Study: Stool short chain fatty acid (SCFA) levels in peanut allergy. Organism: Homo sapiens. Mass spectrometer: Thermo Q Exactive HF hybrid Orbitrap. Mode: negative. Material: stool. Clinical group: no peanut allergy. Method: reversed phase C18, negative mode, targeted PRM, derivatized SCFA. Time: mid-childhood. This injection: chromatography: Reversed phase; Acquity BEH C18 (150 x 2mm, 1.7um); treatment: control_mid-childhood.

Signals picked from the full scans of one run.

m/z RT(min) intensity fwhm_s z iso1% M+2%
298.1039 6.53 5.9e3 2 - - -
206.0562 6.54 1.2e4 3 - - -
172.8291 6.54 6.1e3 4 - - -
371.1529 6.54 6.5e3 6 - - -
233.9174 6.54 6.2e3 3 - - -
163.0389 6.54 6.0e3 35 - - -
277.0936 6.55 7.3e3 2 - - -
152.8824 6.55 6.4e3 5 - - -
424.9110 6.55 6.4e3 20 - - -
393.8932 6.55 6.1e3 5 - - -
175.0600 6.55 6.8e3 8 - - -
192.9701 6.55 6.1e3 6 - - -
269.0848 6.55 8.4e3 24 - - -
164.0454 6.55 6.2e3 3 - - -
207.0112 6.55 5.8e3 4 - - -
250.0828 6.56 8.1e3 3 - - -
356.9404 6.56 5.9e3 3 - - -
464.8684 6.56 5.9e3 7 - - -
324.9420 6.57 6.6e3 5 - - -
409.1360 6.57 1.7e4 2 - - -
165.8932 6.57 1.1e4 57 - - -
152.9242 6.57 7.7e3 3 - - -
279.9541 6.57 7.3e3 4 - - -
273.0976 6.57 7.2e3 12 - - -
160.9141 6.58 1.4e4 6 - - -
214.1440 6.58 6.4e3 5 - - -
265.9100 6.58 6.9e3 24 - - -
282.9492 6.58 6.4e3 7 - - -
200.9971 6.58 6.1e3 1 - - -
352.9115 6.59 6.2e3 9 - - -
306.0703 6.59 8.7e3 3 - - -
274.0596 6.60 1.2e4 3 - - -
240.9241 6.60 7.4e3 20 - - -
199.0015 6.60 7.1e3 10 - - -
289.8898 6.60 6.3e3 3 - - -
314.8732 6.60 5.9e3 8 - - -
174.9135 6.61 1.8e4 28 - - -
277.0664 6.61 1.4e4 26 - - -
400.1104 6.61 1.1e4 2 - - -
259.8157 6.61 6.0e3 4 - - -
198.9217 6.61 6.8e3 4 - - -
325.1287 6.62 8.0e3 7 - - -
323.8999 6.62 6.3e3 11 - - -
174.0842 6.62 7.3e3 8 - - -
371.1528 6.62 6.6e3 5 - - -
367.9059 6.62 6.5e3 4 - - -
274.9598 6.62 5.8e3 7 - - -
280.0933 6.62 1.5e4 3 - - -
362.0989 6.62 1.4e4 3 - - -
329.1059 6.62 6.5e3 3 - - -
398.8859 6.62 6.2e3 4 - - -
247.8896 6.63 7.7e3 26 - - -
172.8668 6.63 7.0e3 12 - - -
316.0933 6.63 1.5e4 4 - - -
299.1132 6.63 1.1e4 38 - - -
379.0889 6.63 8.2e3 2 - - -
217.1073 6.63 8.2e3 19 - - -
172.8291 6.63 6.8e3 8 - - -
432.8646 6.63 6.8e3 20 - - -
289.9052 6.64 7.9e3 2 - - -
345.8636 6.64 6.6e3 6 - - -
299.9339 6.64 9.7e3 3 - - -
464.8684 6.64 5.8e3 3 - - -
309.9628 6.65 1.8e4 3 - - -
174.9972 6.65 1.5e4 8 - - -
211.0454 6.65 1.4e4 3 - - -
345.9012 6.65 1.0e4 51 - - -
281.0094 6.65 1.0e4 3 - - -
181.0164 6.65 9.2e3 4 - - -
388.8733 6.65 6.8e3 8 - - -
373.1321 6.65 5.9e3 7 - - -
255.0100 6.65 7.9e3 3 - - -
168.9476 6.65 7.6e3 4 - - -
301.1288 6.66 6.8e3 4 - - -
159.9640 6.66 7.6e3 10 - - -
197.0808 6.67 1.1e4 28 - - -
433.8360 6.67 6.3e3 4 - - -
209.0116 6.67 6.3e3 11 - - -
313.8800 6.67 5.8e3 9 - - -
160.9141 6.68 1.5e4 7 - - -
155.1429 6.68 7.6e3 32 - - -
164.0453 6.68 6.6e3 6 - - -
235.9886 6.68 6.5e3 2 - - -
449.2261 6.68 1.9e4 3 - - -
385.2226 6.68 9.7e3 3 - - -
422.2073 6.68 8.7e3 2 - - -
386.2307 6.68 8.0e3 2 - - -
159.1014 6.68 7.6e3 28 - - -
448.2181 6.68 7.2e3 3 - - -
200.0094 6.68 7.1e3 1 - - -
176.8161 6.69 8.1e3 8 - - -
222.9186 6.69 5.9e3 1 - - -
279.9541 6.69 5.8e3 3 - - -
432.2357 6.69 1.1e4 3 - - -
214.1440 6.69 6.1e3 8 - - -
168.9477 6.70 6.8e3 5 - - -
315.1445 6.70 5.8e3 2 - - -
183.9135 6.70 7.9e3 13 - - -
387.1479 6.70 6.9e3 23 - - -
324.9419 6.70 6.1e3 5 - - -
249.0315 6.71 9.8e3 4 - - -
289.8898 6.71 5.7e3 4 - - -
331.0890 6.71 1.2e4 2 - - -
314.0989 6.71 1.2e4 3 - - -
238.0462 6.71 1.0e4 3 - - -
366.8743 6.71 9.4e3 31 - - -
264.9280 6.71 7.7e3 13 - - -
384.8621 6.71 6.7e3 9 - - -
464.8778 6.71 6.3e3 2 - - -
226.8998 6.71 6.2e3 7 - - -
212.8859 6.71 6.2e3 2 - - -
355.8547 6.71 5.7e3 4 - - -
268.0935 6.72 9.8e3 2 - - -
269.0849 6.72 6.7e3 4 - - -
219.9493 6.72 6.7e3 11 - - -
175.0600 6.72 6.5e3 14 - - -
296.9503 6.72 6.2e3 2 - - -
304.0701 6.72 8.4e3 2 - - -
373.9045 6.72 7.4e3 15 - - -
345.8636 6.73 6.3e3 6 - - -
367.9060 6.73 6.2e3 10 - - -
215.0090 6.73 1.7e4 4 - - -
245.8924 6.73 7.0e3 6 - - -
176.8830 6.73 6.6e3 2 - - -
174.0842 6.73 6.0e3 9 - - -
265.9272 6.75 6.9e3 18 - - -
159.8926 6.75 6.3e3 15 - - -
315.0903 6.76 1.6e4 20 - - -
292.1299 6.76 8.1e3 2 - - -
299.1491 6.76 6.2e3 6 - - -
219.8446 6.76 6.0e3 11 - - -
369.9050 6.76 7.9e3 8 - - -
271.0496 6.76 5.9e3 5 - - -
160.9138 6.77 1.1e4 2 - - -
366.9301 6.77 7.2e3 7 - - -
319.1041 6.77 1.5e4 3 - - -
307.8555 6.77 6.8e3 5 - - -
236.9357 6.78 5.7e3 3 - - -
335.0993 6.78 1.0e4 3 - - -
297.0950 6.78 6.8e3 7 - - -
369.8604 6.78 6.5e3 3 - - -
199.0966 6.79 2.2e4 52 - - -
313.8800 6.79 5.9e3 9 - - -
312.9348 6.79 8.6e3 17 - - -
189.0758 6.79 7.0e3 1 - - -
315.1445 6.79 6.4e3 3 - - -
209.9181 6.79 7.3e3 36 - - -
387.8756 6.80 5.9e3 17 - - -
384.8929 6.80 7.1e3 2 - - -
397.1297 6.81 8.1e3 6 - - -
247.8896 6.81 6.6e3 2 - - -
166.9421 6.81 6.5e3 5 - - -
204.9658 6.81 6.3e3 10 - - -
324.9420 6.81 6.1e3 7 - - -
345.1237 6.81 9.3e3 5 - - -
171.1015 6.82 1.2e4 15 - - -
174.9974 6.82 8.9e3 2 - - -
165.0293 6.82 8.7e3 2 - - -
187.0133 6.82 7.4e3 10 - - -
462.8784 6.82 7.2e3 16 - - -
251.0894 6.82 6.8e3 7 - - -
385.1323 6.82 6.3e3 2 - - -
192.9700 6.82 5.9e3 3 - - -
317.9215 6.82 5.8e3 3 - - -
160.9140 6.82 1.3e4 6 - - -
252.0620 6.82 6.8e3 2 - - -
444.8906 6.82 6.7e3 3 - - -
236.1034 6.82 6.6e3 3 - - -
210.9828 6.83 7.9e3 21 - - -
164.0454 6.83 6.0e3 4 - - -
196.8937 6.83 6.9e3 6 - - -
249.0739 6.83 6.3e3 3 - - -
179.0339 6.83 6.0e3 3 - - -
279.1094 6.84 7.1e3 2 - - -
257.1390 6.85 1.7e4 3 - - -
174.9140 6.85 1.5e4 3 - - -
249.0313 6.85 7.0e3 1 - - -
319.8886 6.85 8.6e3 65 - - -
373.1322 6.85 6.9e3 3 - - -
285.0507 6.86 6.8e3 2 - - -
452.8712 6.87 7.9e3 3 - - -
181.0150 6.87 1.3e4 8 - - -
357.1373 6.87 8.6e3 15 - - -
366.8743 6.87 8.5e3 7 - - -
172.8668 6.87 7.9e3 14 - - -
261.8505 6.87 7.8e3 28 - - -
278.1034 6.88 1.1e4 6 - - -
153.0515 6.88 1.6e4 5 - - -
379.0889 6.88 1.6e4 3 - - -
174.9959 6.88 1.5e4 4 - - -
254.9051 6.88 1.1e4 3 - - -
169.0909 6.88 1.1e4 3 - - -
243.0490 6.88 1.0e4 2 - - -
185.9150 6.88 1.0e4 3 - - -
266.9940 6.88 9.8e3 12 - - -
227.0529 6.88 9.3e3 11 - - -
251.1487 6.88 9.2e3 2 - - -
181.9308 6.88 8.7e3 49 - - -
228.9933 6.88 8.1e3 3 - - -
339.9653 6.88 2.3e4 5 - - -
494.0008 6.88 1.6e4 4 - - -
415.9847 6.88 1.6e4 5 - - -
463.8952 6.88 1.3e4 14 - - -
168.9478 6.88 1.1e4 4 - - -
487.9842 6.88 1.0e4 2 - - -
189.0758 6.88 7.0e3 6 - - -
198.9217 6.88 6.6e3 15 - - -
252.0743 6.89 1.8e4 5 - - -
331.0394 6.89 1.6e4 4 - - -
317.0241 6.89 1.6e4 4 - - -
345.1821 6.89 1.4e4 2 - - -
330.1457 6.89 1.3e4 9 - - -
424.0182 6.89 1.1e4 1 - - -
391.8963 6.89 1.1e4 29 - - -
289.1196 6.89 1.0e4 4 - - -
389.0238 6.89 2.1e4 4 - - -
295.0276 6.89 1.6e4 4 - - -
356.9234 6.89 1.6e4 5 - - -
349.0784 6.89 1.4e4 4 - - -
466.1919 6.89 1.4e4 2 - - -
180.9287 6.89 1.2e4 37 - - -
288.9140 6.89 1.1e4 3 - - -
192.0656 6.89 1.1e4 49 - - -
350.9231 6.89 1.0e4 9 - - -
160.8914 6.89 9.6e3 2 - - -
187.0601 6.89 9.5e3 15 - - -
190.8873 6.89 9.5e3 25 - - -
313.8799 6.89 9.1e3 2 - - -
197.9221 6.89 7.8e3 17 - - -
274.9598 6.89 7.4e3 46 - - -
468.8957 6.89 6.6e3 2 - - -
293.0299 6.90 2.2e4 5 - - -
309.0409 6.90 2.2e4 21 - - -
231.0867 6.90 2.1e4 32 - - -
311.0022 6.90 1.8e4 4 - - -
313.0001 6.90 1.3e4 4 - - -
251.0067 6.90 1.2e4 3 - - -
349.9943 6.90 1.2e4 4 - - -
397.1296 6.90 1.2e4 8 - - -
329.1509 6.90 1.1e4 2 - - -
237.9555 6.90 9.8e3 4 - - -
430.9276 6.90 8.9e3 12 - - -
432.8644 6.90 8.0e3 3 - - -
277.0962 6.90 1.5e4 6 - - -
244.8969 6.90 1.4e4 5 - - -
482.1268 6.90 1.2e4 4 - - -
154.9453 6.90 1.1e4 69 - - -
183.9134 6.90 7.5e3 3 - - -
438.8733 6.91 1.4e4 22 - - -
211.0910 6.91 1.3e4 3 - - -
403.8778 6.91 1.3e4 2 - - -
231.1230 6.91 1.2e4 5 - - -
314.9235 6.91 1.2e4 8 - - -
218.9695 6.91 1.1e4 35 - - -
387.1479 6.91 9.5e3 5 - - -
176.8162 6.91 9.4e3 11 - - -
179.0339 6.91 7.8e3 8 - - -
424.9110 6.91 7.8e3 11 - - -
305.0001 6.91 1.6e4 4 - - -
328.0999 6.91 1.5e4 5 - - -
224.0667 6.91 1.5e4 3 - - -
301.1196 6.91 1.4e4 3 - - -
197.0809 6.91 1.3e4 21 - - -
383.0164 6.91 1.2e4 3 - - -
249.9340 6.91 1.2e4 2 - - -
253.0820 6.91 1.0e4 4 - - -
400.9087 6.91 9.2e3 13 - - -
175.0600 6.91 7.6e3 2 - - -
458.1603 6.92 1.8e4 3 - - -
269.1027 6.92 1.4e4 29 - - -
325.9006 6.92 1.2e4 58 - - -
154.0133 6.92 1.0e4 6 - - -
462.1856 6.92 7.4e3 2 - - -
290.8729 6.92 2.1e4 115 - - -
174.9139 6.92 1.9e4 15 - - -
422.1836 6.92 1.8e4 4 - - -
313.9896 6.92 1.3e4 7 - - -
193.0496 6.92 1.1e4 31 - - -
286.9692 6.92 1.1e4 9 - - -
154.9892 6.92 1.0e4 10 - - -
399.9192 6.92 8.8e3 80 - - -
155.8728 6.92 8.1e3 2 - - -
337.8884 6.92 7.6e3 9 - - -
221.9019 6.93 1.8e4 2 - - -
365.8883 6.93 1.7e4 5 - - -
365.0670 6.93 9.7e3 4 - - -
225.9149 6.93 8.3e3 24 - - -
210.9827 6.93 7.6e3 55 - - -
188.8865 6.93 6.9e3 2 - - -
159.9640 6.93 6.6e3 13 - - -
210.0762 6.93 1.9e4 4 - - -
179.9016 6.93 1.2e4 19 - - -
377.8664 6.93 1.2e4 7 - - -
224.9119 6.93 1.2e4 8 - - -
389.8911 6.93 8.6e3 66 - - -
165.9294 6.93 8.4e3 16 - - -
367.9059 6.93 7.2e3 2 - - -
160.9141 6.93 1.7e4 7 - - -
306.0492 6.93 1.2e4 3 - - -
363.8689 6.93 1.0e4 16 - - -
186.9382 6.93 9.1e3 43 - - -
183.0264 6.93 8.9e3 15 - - -
189.0758 6.93 7.6e3 5 - - -
203.0554 6.93 7.0e3 1 - - -
322.0650 6.94 1.8e4 3 - - -
254.0775 6.94 1.8e4 3 - - -
250.1443 6.94 1.3e4 67 - - -
209.9345 6.94 9.8e3 23 - - -
255.0327 6.94 9.6e3 66 - - -
163.9401 6.94 7.3e3 2 - - -
235.8611 6.94 8.0e3 12 - - -
420.8405 6.95 1.5e4 21 - - -
225.1124 6.95 8.3e3 21 - - -
209.9180 6.95 7.5e3 5 - - -
307.8554 6.95 6.9e3 2 - - -
304.9628 6.95 2.0e4 4 - - -
272.8983 6.95 1.2e4 10 - - -
420.9822 6.95 1.1e4 3 - - -
159.9806 6.95 9.7e3 3 - - -
181.9308 6.95 8.2e3 2 - - -
352.9947 6.95 7.5e3 3 - - -
324.9420 6.95 7.5e3 20 - - -
276.0594 6.96 1.5e4 4 - - -
183.1015 6.96 1.1e4 32 - - -
204.9014 6.96 9.9e3 10 - - -
210.9491 6.96 8.1e3 27 - - -
176.8161 6.96 8.1e3 10 - - -
173.0444 6.96 7.7e3 6 - - -
166.9421 6.96 7.2e3 2 - - -
243.0490 6.96 7.1e3 1 - - -
185.9150 6.96 7.0e3 2 - - -
282.9491 6.96 6.5e3 1 - - -
214.1440 6.96 5.9e3 10 - - -
285.0507 6.96 1.4e4 27 - - -
244.8875 6.96 1.1e4 20 - - -
230.1108 6.96 8.8e3 19 - - -
392.8692 6.96 8.6e3 67 - - -
187.9408 6.96 7.1e3 13 - - -
306.9605 6.97 1.4e4 3 - - -
430.8598 6.97 1.0e4 66 - - -
194.9455 6.97 1.0e4 28 - - -
245.1024 6.97 9.8e3 41 - - -
284.8857 6.97 8.3e3 43 - - -
159.8926 6.97 8.1e3 4 - - -
171.9399 6.97 7.6e3 30 - - -
222.9186 6.97 5.8e3 2 - - -
244.9848 6.97 1.9e4 36 - - -
313.8800 6.97 7.1e3 18 - - -
319.8886 6.97 7.1e3 19 - - -
175.0600 6.97 7.0e3 4 - - -
164.0453 6.97 6.8e3 11 - - -
430.9276 6.97 6.7e3 14 - - -
424.9109 6.97 6.1e3 14 - - -
160.9141 6.97 1.5e4 3 - - -
238.8893 6.97 7.0e3 19 - - -
215.0664 6.97 6.0e3 5 - - -
174.9967 6.98 1.7e4 7 - - -
264.9280 6.98 6.7e3 23 - - -
197.9221 6.98 7.8e3 24 - - -
311.0445 6.98 7.5e3 23 - - -
213.0372 6.98 7.0e3 3 - - -
198.9217 6.98 6.7e3 3 - - -
317.0613 6.99 2.0e4 33 - - -
384.0807 7.00 1.2e4 3 - - -
379.0889 7.00 1.0e4 3 - - -
335.1495 7.00 7.6e3 11 - - -
352.0700 7.00 7.4e3 2 - - -
267.8863 7.01 7.3e3 4 - - -
156.0653 7.01 6.6e3 5 - - -
202.9600 7.01 5.8e3 3 - - -
240.9102 7.01 9.8e3 47 - - -
237.9554 7.01 8.0e3 11 - - -
350.9231 7.01 6.9e3 15 - - -
432.8645 7.01 6.6e3 4 - - -
213.0548 7.02 1.1e4 3 - - -
315.1445 7.02 7.5e3 16 - - -
187.8725 7.02 1.3e4 54 - - -
315.8632 7.02 6.4e3 7 - - -
384.8621 7.02 5.8e3 2 - - -
399.1304 7.02 1.1e4 3 - - -
233.9462 7.02 9.1e3 8 - - -
243.0868 7.02 8.2e3 17 - - -
241.1075 7.02 6.7e3 4 - - -
426.8476 7.02 6.5e3 10 - - -
219.8446 7.02 6.5e3 4 - - -
238.8703 7.02 5.8e3 2 - - -
444.8905 7.02 5.8e3 7 - - -
356.9401 7.03 6.4e3 2 - - -
263.8889 7.04 7.3e3 20 - - -
168.9477 7.04 7.1e3 14 - - -
288.9141 7.04 8.4e3 7 - - -
411.8543 7.04 6.9e3 3 - - -
335.0993 7.05 1.3e4 3 - - -
269.0848 7.05 9.2e3 22 - - -
357.0683 7.05 8.2e3 2 - - -
312.8845 7.05 7.8e3 19 - - -
244.9596 7.05 7.7e3 10 - - -
385.0489 7.05 6.3e3 4 - - -
294.0728 7.06 1.4e4 3 - - -
478.1241 7.06 7.1e3 3 - - -
